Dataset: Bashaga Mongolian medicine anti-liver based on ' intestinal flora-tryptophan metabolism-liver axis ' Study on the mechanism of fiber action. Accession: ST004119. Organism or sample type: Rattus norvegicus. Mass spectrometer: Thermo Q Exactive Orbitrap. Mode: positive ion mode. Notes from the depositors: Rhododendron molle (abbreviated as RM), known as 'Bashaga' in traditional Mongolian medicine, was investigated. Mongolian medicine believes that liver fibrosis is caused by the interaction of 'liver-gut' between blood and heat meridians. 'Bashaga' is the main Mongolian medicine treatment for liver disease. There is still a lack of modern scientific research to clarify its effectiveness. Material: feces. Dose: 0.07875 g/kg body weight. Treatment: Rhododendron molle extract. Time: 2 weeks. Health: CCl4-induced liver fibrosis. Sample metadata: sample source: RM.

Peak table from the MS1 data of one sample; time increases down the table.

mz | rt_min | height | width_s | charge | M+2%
647.449 | 9.13 | 7.5e5 | 9 | - | -
380.247 | 9.13 | 7.0e5 | 9 | - | -
267.268 | 9.13 | 6.8e5 | 13 | - | -
688.483 | 9.13 | 6.1e5 | 9 | - | -
303.232 | 9.13 | 5.0e5 | 13 | - | -
107.086 | 9.13 | 4.4e5 | 28 | - | -
645.432 | 9.13 | 3.6e5 | 28 | - | -
221.154 | 9.13 | 3.0e5 | 13 | - | -
311.185 | 9.13 | 2.9e5 | 21 | - | -
505.351 | 9.13 | 2.6e5 | 13 | - | -
191.143 | 9.13 | 2.5e5 | 13 | - | -
174.149 | 9.13 | 2.3e5 | 54 | - | -
815.510 | 9.13 | 2.0e5 | 11 | - | -
447.792 | 9.13 | 1.9e5 | 35 | - | -
403.246 | 9.17 | 2.4e6 | 26 | 2 | -
443.316 | 9.17 | 1.9e6 | 9 | - | -
285.242 | 9.17 | 1.8e6 | 9 | - | -
464.346 | 9.17 | 1.2e6 | 9 | - | -
692.457 | 9.17 | 1.2e6 | 9 | - | -
381.352 | 9.17 | 9.0e5 | 58 | 1 | -
228.232 | 9.17 | 7.8e5 | 11 | - | -
112.520 | 9.17 | 5.5e5 | 21 | - | -
513.355 | 9.17 | 4.7e5 | 30 | - | -
231.211 | 9.17 | 3.8e5 | 13 | - | -
130.154 | 9.17 | 3.2e5 | 52 | - | -
201.235 | 9.17 | 2.7e5 | 59 | - | -
487.340 | 9.17 | 2.4e5 | 26 | - | -
648.431 | 9.21 | 1.9e6 | 9 | 1 | -
328.303 | 9.21 | 1.9e6 | 13 | 1 | -
644.457 | 9.21 | 1.0e6 | 9 | - | -
423.326 | 9.21 | 1.0e6 | 9 | - | -
766.531 | 9.21 | 8.7e5 | 9 | - | -
393.315 | 9.21 | 8.0e5 | 39 | 1 | -
453.298 | 9.21 | 7.8e5 | 9 | - | -
419.352 | 9.21 | 6.2e5 | 15 | - | -
413.305 | 9.21 | 5.7e5 | 11 | - | -
653.387 | 9.21 | 5.6e5 | 9 | - | -
805.483 | 9.21 | 5.4e5 | 26 | - | -
284.911 | 9.21 | 3.2e5 | 54 | - | -
178.991 | 9.21 | 2.8e5 | 111 | - | -
